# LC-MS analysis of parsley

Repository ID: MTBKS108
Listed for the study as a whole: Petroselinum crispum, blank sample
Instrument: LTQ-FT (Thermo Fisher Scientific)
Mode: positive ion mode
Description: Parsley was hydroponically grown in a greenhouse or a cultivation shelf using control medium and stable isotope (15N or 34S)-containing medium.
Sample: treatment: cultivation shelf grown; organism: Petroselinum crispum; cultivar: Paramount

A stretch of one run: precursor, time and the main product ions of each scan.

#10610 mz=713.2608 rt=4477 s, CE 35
(245.2187,15)
(339.0687,14)
(348.9456,16)
(366.1085,18)
(403.4777,21)
(439.4386,20)
(492.5444,16)
(497.7800,14)
(532.3114,28)
(535.6996,20)
(559.2123,24)
(649.0045,18)
(665.3652,21)
(667.3316,23)
(672.9621,35)
(676.7828,21)
(677.3847,41)
(681.1542,25)
(681.8564,38)
(683.3903,18)
(694.1031,32)
(695.4921,100)

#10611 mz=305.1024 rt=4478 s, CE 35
(202.9850,100)

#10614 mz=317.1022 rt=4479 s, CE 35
(231.1429,10)
(233.0634,100)
(234.0465,17)

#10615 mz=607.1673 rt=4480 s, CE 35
(271.0828,100)
(475.2137,72)
(589.3708,7)

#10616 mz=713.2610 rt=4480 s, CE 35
(221.0365,8)
(323.1300,11)
(339.2040,13)
(360.3443,11)
(400.4846,13)
(444.4048,15)
(461.3286,8)
(472.7550,8)
(480.5038,7)
(492.3689,9)
(515.9475,9)
(532.2831,8)
(546.0352,9)
(551.1447,12)
(559.1281,9)
(565.0092,10)
(578.1415,11)
(672.9544,12)
(677.2136,11)
(680.4749,7)
(694.6650,100)
(695.3845,7)

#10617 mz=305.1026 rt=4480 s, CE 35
(203.0212,100)

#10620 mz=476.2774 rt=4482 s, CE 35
(261.0740,4)
(272.1488,4)
(335.3240,75)
(415.1993,12)
(458.2109,100)

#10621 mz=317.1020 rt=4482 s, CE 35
(231.2186,6)
(233.0314,100)
(234.0321,9)

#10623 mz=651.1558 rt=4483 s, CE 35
(271.0811,100)
(272.1716,43)
(494.5420,5)
(519.1868,57)
(520.2372,37)
(634.3115,7)

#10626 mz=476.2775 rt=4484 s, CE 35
(271.2007,7)
(272.1670,9)
(335.3857,73)
(415.2831,5)
(458.2631,100)

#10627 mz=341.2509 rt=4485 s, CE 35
(135.0570,5)
(247.2955,5)
(300.1408,5)
(323.2755,100)

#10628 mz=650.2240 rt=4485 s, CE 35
(270.8177,34)
(305.8886,38)
(316.3340,24)
(418.2104,32)
(454.3717,31)
(473.3660,51)
(475.0422,27)
(488.4608,22)
(491.7023,24)
(492.3365,25)
(494.4376,31)
(506.9728,91)
(518.1781,31)
(537.0710,69)
(547.4308,22)
(577.1974,24)
(598.5778,21)
(626.6319,37)
(628.3534,64)
(631.6785,100)
(632.4868,81)
(641.0126,22)

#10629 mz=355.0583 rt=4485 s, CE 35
(266.9830,5)
(274.9816,4)
(295.1650,11)
(313.2659,90)
(314.1176,34)
(326.3815,100)
(327.3669,26)
(331.1443,53)
(332.1477,4)
(334.1013,41)
(336.2744,34)
(337.2911,96)
(342.7881,22)

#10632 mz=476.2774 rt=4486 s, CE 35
(270.9988,6)
(272.1066,17)
(335.3697,69)
(415.2578,15)
(458.3631,100)

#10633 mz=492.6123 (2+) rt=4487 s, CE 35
(189.9665,13)
(203.2307,13)
(253.2644,12)
(309.3156,20)
(315.1741,20)
(330.3218,39)
(336.7557,11)
(340.4253,21)
(349.3653,57)
(350.5032,17)
(399.0569,15)
(409.1480,18)
(413.6031,12)
(429.4146,11)
(431.8952,33)
(437.6013,26)
(444.5294,13)
(474.3863,100)
(475.2597,18)
(478.0390,24)
(668.4996,11)
(945.7088,21)

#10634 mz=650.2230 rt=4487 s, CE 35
(271.2721,30)
(271.9796,21)
(315.7081,21)
(317.0204,30)
(339.1207,25)
(346.2072,19)
(363.9245,20)
(483.6796,14)
(491.8319,48)
(496.5054,15)
(505.9364,27)
(506.7311,55)
(507.4377,28)
(537.5605,20)
(566.2519,18)
(569.2730,15)
(584.0093,27)
(604.1393,20)
(608.1744,17)
(626.7709,21)
(631.7106,100)
(633.1417,15)

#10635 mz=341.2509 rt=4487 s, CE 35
(247.2107,5)
(323.2325,100)

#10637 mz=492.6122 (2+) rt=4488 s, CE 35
(300.3830,14)
(334.4536,37)
(340.7047,11)
(348.5515,17)
(349.3329,83)
(350.2162,18)
(393.3897,12)
(432.2349,13)
(433.0674,10)
(442.8346,19)
(446.1538,16)
(448.6230,13)
(459.4476,21)
(460.4361,17)
(464.4343,11)
(465.4455,20)
(474.5079,100)
(475.5085,51)
(483.8218,42)
(666.4968,11)
(750.5630,13)
(792.1133,11)

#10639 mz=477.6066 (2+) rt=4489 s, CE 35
(199.0332,9)
(203.0518,6)
(273.0155,12)
(275.3478,8)
(277.6606,8)
(316.9712,6)
(319.3785,7)
(331.0691,9)
(333.2838,9)
(335.3014,25)
(336.3588,25)
(373.4366,7)
(388.4422,9)
(416.4396,6)
(417.9256,7)
(435.5186,12)
(441.5900,8)
(459.3970,100)
(460.7394,13)
(463.2182,22)
(468.4034,20)
(746.6476,8)

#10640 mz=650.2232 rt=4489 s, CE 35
(209.7680,13)
(271.2407,27)
(317.1293,12)
(364.1831,13)
(389.6712,18)
(432.1497,15)
(461.0577,11)
(475.4734,16)
(491.8904,47)
(496.4000,12)
(506.6006,32)
(507.2613,65)
(513.3256,15)
(525.3243,13)
(530.9939,16)
(575.9559,13)
(592.3315,16)
(597.5479,12)
(620.1382,17)
(626.7277,15)
(631.5759,100)
(632.4343,39)

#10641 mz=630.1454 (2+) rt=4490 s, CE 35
(471.4023,8)
(472.2223,30)
(486.4553,25)
(487.2164,100)
(492.3309,4)
(496.2409,14)
(497.1786,7)
(545.5309,7)
(597.1866,10)

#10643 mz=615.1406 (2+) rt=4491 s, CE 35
(457.1524,11)
(472.0870,100)
(480.9600,5)

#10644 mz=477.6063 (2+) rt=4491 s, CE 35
(261.9974,11)
(272.0439,10)
(273.2435,11)
(287.2343,11)
(295.1525,11)
(333.7494,16)
(335.2855,45)
(336.5541,24)
(342.1357,11)
(389.2523,11)
(416.3575,9)
(426.4090,21)
(429.1643,15)
(436.3796,11)
(441.3165,9)
(446.2496,9)
(449.9784,11)
(450.6771,13)
(459.4349,100)
(460.3417,12)
(463.2180,23)
(669.1924,17)

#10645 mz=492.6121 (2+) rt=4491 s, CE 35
(221.1934,21)
(250.3886,24)
(309.3118,21)
(317.3217,46)
(333.8914,33)
(334.7932,65)
(349.3402,41)
(350.4121,100)
(369.5356,21)
(371.9920,20)
(373.2515,27)
(407.7857,23)
(408.8234,48)
(445.4862,27)
(447.9802,33)
(449.3255,31)
(474.3759,90)
(475.4948,65)
(478.7481,27)
(484.4559,35)
(497.4207,26)
(627.1967,27)

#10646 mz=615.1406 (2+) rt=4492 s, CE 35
(457.1556,10)
(472.2927,100)
(480.7695,5)

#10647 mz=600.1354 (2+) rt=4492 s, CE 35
(456.4990,24)
(457.1850,100)

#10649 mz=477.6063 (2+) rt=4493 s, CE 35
(199.1623,16)
(262.4940,16)
(271.2238,39)
(273.2390,21)
(287.2701,72)
(290.3733,28)
(321.0953,23)
(334.0603,60)
(335.3770,100)
(345.9458,25)
(375.3508,21)
(383.8237,16)
(386.9884,20)
(397.2204,23)
(432.1515,24)
(446.4593,20)
(452.1968,16)
(459.3073,77)
(460.3891,91)
(462.0007,17)
(463.2826,21)
(669.0430,20)

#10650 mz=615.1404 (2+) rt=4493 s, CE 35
(457.1776,9)
(472.0673,100)

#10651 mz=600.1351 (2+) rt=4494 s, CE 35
(457.0662,100)

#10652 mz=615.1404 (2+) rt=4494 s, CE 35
(457.3652,12)
(471.7403,11)
(472.3439,100)
(481.3883,6)
